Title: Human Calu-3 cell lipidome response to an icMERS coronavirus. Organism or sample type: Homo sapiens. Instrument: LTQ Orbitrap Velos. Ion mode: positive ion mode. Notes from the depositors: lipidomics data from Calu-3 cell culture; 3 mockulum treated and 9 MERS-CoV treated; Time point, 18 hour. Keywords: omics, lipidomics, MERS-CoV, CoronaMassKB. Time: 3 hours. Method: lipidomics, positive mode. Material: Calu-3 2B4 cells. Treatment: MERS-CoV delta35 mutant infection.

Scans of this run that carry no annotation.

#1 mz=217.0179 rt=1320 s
173.1607	100
133.1669	94
157.1299	94
199.1284	89
146.9639	88
155.0390	86
161.1610	57
118.9940	34
175.9328	15
129.0812	13
111.0726	12
105.0497	10
130.1588	9
109.0844	8

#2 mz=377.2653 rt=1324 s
318.2350	100
359.3690	73
195.0762	53
321.1490	26
271.3221	22
319.3468	17
133.0626	17
360.1696	17
292.9778	15
177.1552	15
280.7068	14
345.3158	12
315.2969	11
123.0483	10

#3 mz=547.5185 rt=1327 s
280.2094	100
268.2082	33
263.1537	13
530.3866	6
245.1856	5
461.1776	2
529.4490	2
443.3444	2
184.1693	1

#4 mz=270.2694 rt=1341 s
253.2276	100
235.2055	49
252.2742	8
233.2083	6
200.2086	3
234.2277	3
137.0462	2
165.1638	2
129.0713	2
151.0722	2
172.1861	2
150.0863	2
185.1716	1
254.0653	1

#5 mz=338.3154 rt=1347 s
320.3373	100
280.2150	19
181.1226	12
254.2698	11
278.3315	11
246.2919	10
281.7540	9
219.2173	9
297.2847	8
247.0424	7
100.9906	7
296.3177	7
226.0198	7
135.1028	6

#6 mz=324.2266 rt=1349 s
324.2266	100
264.9876	1
265.9883	1
184.0266	1
271.9113	1
236.0519	1
184.8777	1
206.7772	1

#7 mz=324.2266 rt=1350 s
307.2424	100
306.3483	100
305.6737	25
288.3596	19
292.2370	15
282.2555	15
308.1968	14
206.8126	14
283.1981	14
289.2926	13
205.1848	13
226.2590	12
264.1218	12
269.2219	11

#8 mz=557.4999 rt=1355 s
540.3879	100
539.4324	76
499.2588	56
523.0753	52
472.1801	51
515.2148	40
521.3227	39
497.3143	37
498.5350	36
548.8647	36
481.1992	35
200.0873	26
261.0891	24
512.3829	24

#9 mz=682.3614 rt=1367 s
581.2421	100
637.3049	51
525.1793	16
393.0865	4

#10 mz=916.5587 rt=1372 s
581.2418	100
637.3046	31
525.1794	23
393.0858	6
245.2261	2
337.0237	2
469.1168	2
263.2361	1
280.2629	1

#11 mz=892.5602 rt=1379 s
581.2415	100
637.3046	29
525.1792	25
256.2628	14
393.0852	6
337.0220	2
469.1112	1

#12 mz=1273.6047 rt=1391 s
637.2848	100
581.2125	38
525.1772	14
469.1504	2
638.0661	1

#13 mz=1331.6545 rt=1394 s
789.6099	100
1316.6294	60
1309.9138	50
1248.5459	42
696.7388	41
695.7586	37
699.1202	32
1168.9406	21
1232.5394	16
1070.5237	14
1218.8491	9
1315.3669	9

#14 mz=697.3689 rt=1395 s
581.2422	100
637.3041	88
659.2882	13
599.5007	12
577.5217	10
525.1894	7
693.4490	4
240.1782	4
585.2447	4
97.9665	4
211.9745	4
522.1259	4
101.9737	3

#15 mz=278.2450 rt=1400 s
278.2430	100
261.2243	33
260.1598	11
243.1859	10
177.1648	4
237.0850	2
220.1664	2
152.1601	2
164.1312	2
189.1999	2
182.1315	2
233.2188	1
244.2366	1
177.9730	1

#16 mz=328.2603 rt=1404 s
267.2235	100
253.0553	29
310.2171	24
311.1647	12
250.9991	10
282.3534	5
283.2268	5
286.3068	4
266.0491	3
269.1048	3
273.0823	3
252.0417	3
293.2296	3
177.0009	2

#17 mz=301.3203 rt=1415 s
283.2183	100
285.2303	56
284.3412	39
227.1763	29
255.2672	28
241.1111	14
243.1831	13
219.1693	12
173.0962	10
240.2834	9
269.2485	9
211.0214	9
265.2450	9
215.0163	8

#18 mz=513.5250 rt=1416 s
257.2666	100
258.2695	52
256.2631	48
128.9534	5
314.8126	4
449.1815	3
144.1098	3
299.6768	3
316.3921	3
115.0195	3
367.7927	3
181.9360	3
109.8720	3
210.8933	3

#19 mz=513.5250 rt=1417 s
257.2600	100
258.2461	57
256.2142	53
496.3838	5
428.5268	3
495.4833	3
456.7397	1

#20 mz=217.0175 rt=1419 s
155.0684	100
199.1355	98
173.0906	89
157.0278	83
175.1262	39
161.1229	28
128.9085	24
189.0570	18
111.0607	13
130.0050	11
173.9535	8
133.0654	8
159.1244	8
115.0704	7

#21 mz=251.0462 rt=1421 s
233.1931	100
123.1261	25
215.1729	14
175.0429	10
80.9267	7
151.1187	7
137.1449	6
153.1920	6
187.2398	5
181.1746	5
234.1285	5
195.2374	5
83.0720	4
223.1879	4

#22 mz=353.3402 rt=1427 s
353.3450	100
193.0984	71
151.0382	65
335.2823	56
317.2706	55
109.0211	53
123.0129	50
136.9742	42
165.1027	39
191.1147	37
94.9780	27
179.0991	22
125.0384	21
110.9895	20

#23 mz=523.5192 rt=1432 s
184.0731	100
104.1067	40
506.3594	22
258.1094	2
341.3070	2
447.2835	2

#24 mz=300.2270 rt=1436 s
282.2688	100
283.2567	34
270.3264	11
265.3174	5
223.2622	3
255.0436	3
187.2166	3
258.8629	3
258.1779	2
240.0469	2
254.2007	2
233.9924	2
241.2612	2
218.0215	2

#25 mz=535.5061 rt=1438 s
527.1469	100
519.2329	30
517.4572	13
518.4282	11
503.1457	10
256.2586	5
414.9210	4
281.1516	4
475.4288	4
527.9797	3
477.5241	2
490.3716	2
476.3620	2
499.4323	2

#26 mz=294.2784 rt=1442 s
277.2329	100
259.2509	41
265.2438	17
276.1732	12
165.1018	6
210.2184	5
179.0803	5
151.1238	4
224.2743	4
170.1777	4
278.0949	4
198.1802	4
182.1115	4
177.1443	3

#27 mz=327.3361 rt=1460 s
250.9380	100
309.3399	58
267.1754	22
310.3131	18
209.1956	17
249.1730	12
311.2518	11
175.0129	10
221.2275	9
253.2999	9
282.3405	9
251.9243	8
281.3040	8
132.9998	8

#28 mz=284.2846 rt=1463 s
267.2664	100
249.2560	51
266.2936	18
284.2827	18
248.2537	9
247.2406	6
200.2177	2
228.2882	2
199.1887	2
150.1436	2
171.1153	2
164.1432	2
165.1754	2
151.1614	2

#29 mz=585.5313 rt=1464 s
585.5375	100
526.1893	99
567.4964	68
568.4072	56
527.4998	39
569.8545	18
540.4077	18
487.4365	16
528.2618	16
541.2386	15
511.1873	15
304.1951	15
445.1841	15
500.4073	14

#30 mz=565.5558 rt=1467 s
283.2462	100
284.2130	54
282.2535	53
266.1895	3
248.1812	2
265.2067	2
547.3842	1
247.1792	1
267.1953	1

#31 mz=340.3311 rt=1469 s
267.2678	100
312.3252	78
128.9534	77
298.3114	37
186.0224	21
289.0734	19
214.7924	19
95.0851	19
211.2428	18
319.3353	17
147.9097	17
139.8280	16

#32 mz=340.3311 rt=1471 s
322.3595	100
267.2872	85
323.3448	59
280.3112	57
298.2975	40
284.1870	27
304.3295	26
121.0903	24
186.1302	21
281.2270	21
299.2513	18
137.1005	17
291.3599	15
295.3630	14

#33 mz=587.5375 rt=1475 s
569.5510	100
306.3229	40
570.5391	38
527.2427	29
370.1758	29
289.2444	22
441.2812	18
487.3002	17
500.1886	17
529.4236	16
543.3730	16
261.1042	16
282.2634	15
271.9623	15

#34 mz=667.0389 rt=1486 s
526.6794	100
386.3279	60
525.7952	54
385.3538	45
607.6145	36
649.5793	30
648.6305	29
384.3003	21
383.1685	18
579.7056	18
610.5617	17
327.2950	16
602.4889	15
609.5219	15

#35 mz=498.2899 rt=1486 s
217.0177	100
366.0210	44
365.0212	26
338.0255	11
374.6798	6
207.1873	6
327.8206	6
234.0780	6
158.1652	6
236.8590	5
194.2347	5
221.0931	5

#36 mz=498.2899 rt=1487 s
216.9731	100
480.4290	17
304.3295	10
481.5172	5
357.3137	3
438.4905	3
357.9733	3
436.4671	3
366.1551	2
425.4541	1
441.0779	1
421.4248	1
385.2153	1
463.4020	1

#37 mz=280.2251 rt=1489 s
263.2246	100
245.1965	40
262.2728	6
165.1835	3
179.2078	3
184.1896	3
170.1877	3
149.1389	2
210.2297	2
189.1164	2
172.1127	2
151.1639	2
163.1374	2
206.1099	2

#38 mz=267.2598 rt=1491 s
249.2568	100
248.2799	19
247.2679	11
152.1844	6
150.1230	5
111.1006	5
151.1081	5
96.0285	5
137.0151	5
95.0716	4
136.0428	4
164.1210	4
112.0974	4
98.0886	4

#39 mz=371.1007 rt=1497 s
285.0094	100
355.0696	78
266.9986	58
195.0357	16
281.0514	10
149.0447	6
268.9778	5
299.0606	4
106.0859	4
339.0382	4
116.9681	3
335.2003	3
91.0571	2
309.2766	1

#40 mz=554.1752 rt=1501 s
537.4497	100
536.4363	28
371.0781	8
510.1540	5
519.4391	4
535.6103	4
369.3613	4
449.4807	4
421.4680	3
413.3151	3
282.1160	3
327.1356	3
272.9658	3
469.0387	2

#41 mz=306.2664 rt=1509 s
289.2643	100
271.2556	29
288.2257	19
166.2013	9
135.1027	7
191.1133	7
175.1376	6
290.3374	4
165.1608	4
224.2426	4
250.2800	4
149.0829	4
136.0934	3
222.1384	3

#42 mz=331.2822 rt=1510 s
313.2560	100
252.9440	17
271.2190	17
314.2368	14
254.9873	14
257.2384	9
295.3276	8
247.0782	7
177.0399	6
205.0731	5
163.0220	4
203.0951	4
275.2272	4
225.2351	4

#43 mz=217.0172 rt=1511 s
173.0525	100
155.0014	98
199.1543	49
157.0997	37
147.1216	18
111.1394	16
161.1336	10
200.0051	9
158.0561	8
130.1570	8
159.1998	7
114.0899	6
128.9528	5
107.1269	5

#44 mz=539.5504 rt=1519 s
270.2785	100
184.0733	31
167.9407	8
481.8355	8
273.9936	7
156.1682	7
168.2069	6
355.2408	6
343.3200	6
353.7160	6
93.8890	5

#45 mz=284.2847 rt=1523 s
267.2884	100
249.3066	51
266.3074	23
248.3074	13
247.2696	5
199.2259	2
228.2325	2
214.2448	2
150.1019	2
185.1859	2
200.2094	2
151.1152	2
137.0743	2
136.0913	2

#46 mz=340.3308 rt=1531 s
323.3374	100
322.3267	97
269.2681	65
266.2526	38
248.2130	24
280.2425	21
298.3330	20
309.3434	18
284.2907	16
209.1186	16
287.3347	16
312.3739	15
228.0702	11
163.1371	11

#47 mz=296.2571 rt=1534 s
279.2667	100
278.2314	22
261.2561	15
247.2981	6
243.1926	5
265.2852	4
280.3071	4
233.2953	3
240.2892	3
170.1509	3
156.1101	3
212.2061	2
263.2649	2
226.2843	2

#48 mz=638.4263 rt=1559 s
582.2448	100
526.1824	33
525.1808	12
581.2431	11
184.0724	10
393.0867	10
337.0233	7
394.0887	7
572.4258	4
163.9044	4
232.8076	4
524.0062	4
228.7543	4

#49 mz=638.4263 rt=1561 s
582.3322	100
581.4932	15
553.4753	6
621.4916	5
526.3716	4
620.6671	3
578.4163	3
583.4122	2
580.7087	2
357.1289	1
603.5975	1
415.4229	1
529.5903	1
184.0383	1

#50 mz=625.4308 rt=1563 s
607.5509	100
407.0877	79
580.4272	46
406.1931	46
540.0452	38
344.1956	27
518.2832	27
219.0338	23
565.3912	22
567.3450	22
608.3524	22
478.3307	19
566.4567	18
540.9293	18

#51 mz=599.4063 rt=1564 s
220.1886	100
219.0756	89
582.5096	50
221.1549	48
581.5473	38
525.5748	13
504.9919	10
539.3167	10
554.3032	9
554.9931	8
514.1862	7
544.1425	6
318.2868	6
541.5349	6

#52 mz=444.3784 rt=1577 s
429.2321	100
427.2782	76
426.4573	54
176.9315	52
325.3664	41
399.4775	33
385.2697	26
360.1227	24
333.0646	19
359.2360	19
384.2784	18
401.2239	18
428.4400	16
294.9559	16

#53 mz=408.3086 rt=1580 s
363.3487	100
327.2574	63
221.1662	49
250.2406	46
362.3638	42
266.1845	37
390.4028	27
391.4342	26
406.3656	22
249.2203	19
349.2798	11
220.2475	10
222.1814	10
334.3079	6

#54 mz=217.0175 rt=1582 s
155.1049	100
199.0768	89
173.1101	88
157.1477	81
189.1747	19
175.0761	12
115.0687	11
129.0809	8
130.1652	7
105.0626	6
185.0412	5
114.1036	5
111.0355	5
133.0086	4

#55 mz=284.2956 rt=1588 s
267.3020	100
249.2466	49
266.2259	28
248.2695	8
247.2369	5
228.2450	5
200.2008	4
165.0465	3
185.1655	3
223.0152	3
224.2010	3
143.0659	3
164.1692	3
137.1118	3

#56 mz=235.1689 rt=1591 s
217.2297	100
193.0292	72
179.1119	60
191.2260	24
165.0711	24
131.0613	22
218.2734	21
207.1254	19
177.0162	14
121.1247	13
192.0669	11
135.0872	11
208.1828	10
128.9729	9

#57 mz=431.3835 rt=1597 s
98.9837	100
208.9530	41
431.3897	37
312.2975	33
343.0152	18
210.9499	17
361.0240	11
311.2915	8
128.9522	7
273.0247	5
109.0160	5
172.9538	4
225.9612	4

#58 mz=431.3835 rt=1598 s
320.9469	100
244.1830	49
318.9690	43
413.3687	38
343.1172	33
311.3784	19
173.1313	17
209.0733	16
371.4216	14
226.1242	13
342.0656	12
373.2069	12
414.2928	11
228.2568	11

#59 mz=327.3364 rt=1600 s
309.3075	100
251.0430	46
310.3441	24
282.2958	11
255.2148	9
252.0466	7
123.0809	7
174.9149	6
197.1352	5
268.2216	5
267.3006	5
231.1670	4
243.0992	4
269.1127	4

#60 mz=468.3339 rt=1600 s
296.3220	100
468.3344	90
450.3244	58
294.3150	53
314.3326	51
295.3184	38
312.3254	23
313.3293	18
394.2981	16
155.0105	6
448.3199	4
393.2943	4
142.0263	2
392.2856	2

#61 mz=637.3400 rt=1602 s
353.1874	100
637.3408	95
581.2832	95
525.2214	24
165.0310	13
297.1247	12
581.2036	8
241.0624	7
525.1528	4
393.0862	3
229.0979	2
469.1561	2
239.0828	1
337.0249	1

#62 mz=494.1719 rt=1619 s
476.4768	100
475.4612	45
477.2995	18
449.2019	17
409.2143	14
436.4101	11
458.3961	10
339.3369	10
466.2682	9
450.2773	9
293.2653	9
451.2590	9
431.3546	8
412.3457	8

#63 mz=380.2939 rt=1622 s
268.1123	100
324.2237	58
362.2978	18
269.1271	13
325.2499	11
363.2455	7
321.2724	3
320.1323	3
323.3068	2
314.3661	2
352.2260	2

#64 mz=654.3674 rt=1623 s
637.4215	100
594.4808	9
516.1877	8
465.5231	8
598.3727	6
636.4948	5
609.6148	5
556.4957	5
591.6038	5
523.0725	4
511.4715	4
569.9260	4
593.3141	4
611.2744	4

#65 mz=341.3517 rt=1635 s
128.9532	100
324.9866	50
234.9164	25
325.9869	17
140.9122	10
105.0896	9
117.9317	9
212.9389	9
101.0960	8

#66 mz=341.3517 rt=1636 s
323.2728	100
325.1085	52
281.2578	37
123.0584	16
299.2705	15
282.1340	13
326.0699	13
296.3441	12
283.0602	10
172.1261	10
205.2337	10
295.2549	9
279.2325	9
266.2978	8

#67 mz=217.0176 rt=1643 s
173.0427	100
155.0167	90
199.0245	86
157.0777	53
161.1348	11
158.0507	9
130.1029	6
121.0743	5
129.0669	4
147.0592	4
115.0996	4
200.1278	4
133.1433	3
89.0517	3

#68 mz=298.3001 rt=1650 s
281.2412	100
298.3008	47
263.2397	47
280.1589	15
261.2454	5
256.2195	4
262.2752	3
242.2862	3
199.1265	3
200.2077	2
193.1909	2
282.1852	2
172.1387	2
214.2679	2

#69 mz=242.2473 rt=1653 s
225.1780	100
224.2314	59
182.1211	38
206.1952	31
183.0908	29
200.1925	26
169.2076	24
201.0681	21
214.2354	19
197.1068	15
158.0363	14
207.0735	12
187.0971	12
114.9729	12

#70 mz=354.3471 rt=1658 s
103.0932	100
336.3319	83
337.2355	81
267.0660	58
175.1353	49
326.2513	43
284.9660	19
295.3192	14
339.2538	12
299.3138	12
293.2084	11
327.3522	11
294.1622	11
240.0198	10

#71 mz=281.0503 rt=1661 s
263.2049	100
264.1998	57
246.2469	23
262.2677	18
245.2589	18
95.0717	10
221.1920	7
239.1840	6
152.1253	6
264.8653	6
203.2043	6
123.1129	6
151.1705	6
207.1631	5

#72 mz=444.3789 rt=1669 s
429.0969	100
426.3817	55
427.3749	35
311.2927	19
356.2832	15
359.9790	15
399.4603	12
341.1252	9
312.2575	8
213.1804	8
381.4108	7
401.0022	6
340.1666	6
259.1632	6

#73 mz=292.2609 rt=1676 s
292.2600	100
128.9534	61
206.9770	19
274.1795	6
279.0054	5
234.9154	5
227.1239	5
175.8078	5

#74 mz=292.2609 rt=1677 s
275.2588	100
274.3286	76
207.0141	52
233.1190	32
265.2509	26
123.0881	18
250.1107	18
228.1804	18
149.0855	16
251.2845	15
166.1252	15
177.1284	14
152.1446	13
131.1103	12

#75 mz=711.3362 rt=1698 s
653.4766	100
369.2836	27
693.5905	21
667.2780	19
613.6614	19
652.7952	16
629.8962	13
627.3155	10
692.4553	9
690.1537	9
457.1596	9
668.1506	9
579.3298	8
311.0182	8

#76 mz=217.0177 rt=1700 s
199.0794	100
173.1089	99
155.0669	79
157.1457	74
111.1208	16
200.1814	14
146.9732	11
133.0151	10
130.0859	8
157.9992	6
156.0571	6
175.0600	6
83.0658	4
161.1945	3

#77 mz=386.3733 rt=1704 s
369.3965	100
370.3299	75
342.7459	31
329.2461	29
296.3215	29
305.0750	22
327.1527	20
303.0314	20
331.3948	17
351.1914	16
352.1407	14
282.2015	13
182.2239	13
264.1445	12

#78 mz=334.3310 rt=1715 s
317.3231	100
299.2478	28
316.2276	10
224.1614	9
252.2794	9
250.0903	7
238.2221	7
210.2489	6
274.2047	5
247.2063	4
222.1655	4
278.1905	4
205.1753	4
275.1487	4

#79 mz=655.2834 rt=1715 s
599.2214	100
655.2841	91
543.1575	33
598.2211	14
542.1617	9
410.0660	3
330.0988	3
411.0546	3
331.0909	3
329.0961	3
102.0943	3
128.9547	3
589.3114	3
125.1159	3

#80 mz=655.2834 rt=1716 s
599.2490	100
598.2550	12
543.1984	11
638.3130	9
637.4623	6
597.4979	4
542.2581	3
570.3865	3
330.0651	3
387.1964	3
371.3398	2
370.2675	2
600.2958	2
327.1200	2

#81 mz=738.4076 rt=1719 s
738.4065	100
548.2719	19
213.1247	12
191.1436	1
530.2516	1
574.4344	1
550.2256	1
154.8422	1

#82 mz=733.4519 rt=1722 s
184.0302	100
716.2578	76
698.5300	50
697.7038	20
648.4023	18
463.3005	15
675.7100	13
689.4510	12
649.1923	12
659.6479	11
701.6677	11
489.2720	10
603.4338	9
184.9865	9

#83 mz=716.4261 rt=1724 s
410.1542	100
548.0779	76
207.0341	65
660.4679	32
699.4358	30
698.5107	29
604.2655	21
508.3621	20
191.1156	11
426.2299	9
285.1958	8
151.1139	8
401.2175	8
658.9134	8

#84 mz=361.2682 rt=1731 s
361.2683	100
133.9948	17
359.2522	14
305.0933	6
263.0455	6
251.0489	2
329.2436	1
320.8538	1
164.9198	1
294.7635	1
178.1199	1
119.0076	1
175.0709	1
214.8484	1

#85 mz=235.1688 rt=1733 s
217.1932	100
192.9511	81
179.0722	50
137.1051	25
218.0166	24
128.9029	20
95.1234	16
207.1382	16
113.0473	14
174.9616	11
151.0938	10
133.0089	8
189.1143	8
97.1245	7

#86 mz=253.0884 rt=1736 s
235.1079	100
211.0120	54
192.9087	41
195.0037	40
123.1469	14
196.1526	13
225.1677	12
217.2152	11
236.1517	11
169.0505	11
151.1599	8
59.0616	7
207.1841	6
95.1012	6

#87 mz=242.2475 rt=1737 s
242.2476	100
102.0915	1

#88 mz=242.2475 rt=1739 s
224.2564	100
225.2430	57
159.1342	21
182.1281	19
169.0199	16
187.1743	13
201.1543	13
200.0380	11
102.0593	11
206.2202	10
183.0588	10
126.0942	9
185.1432	9
156.0895	9

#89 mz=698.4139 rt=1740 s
642.3961	100
508.3839	40
681.4356	30
600.6376	20
452.3418	17
369.1345	12
680.2795	11
613.3408	10
641.0710	9
221.1920	8
586.4375	8
578.6783	7
295.2056	6
653.6416	6

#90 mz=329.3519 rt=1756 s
98.9839	100
128.9539	26
226.8848	25
195.0357	22
197.0780	16
174.9904	13
301.3332	12
311.3244	11
186.9113	11
138.1579	11
145.0046	10
222.1301	9
249.2236	9

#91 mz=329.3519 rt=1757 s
252.9775	100
311.3398	78
251.0831	56
312.2162	46
301.3553	40
174.9496	30
273.2555	29
209.1442	17
255.2174	16
313.2597	15
269.2221	15
147.0904	12
197.0559	11
137.0383	11
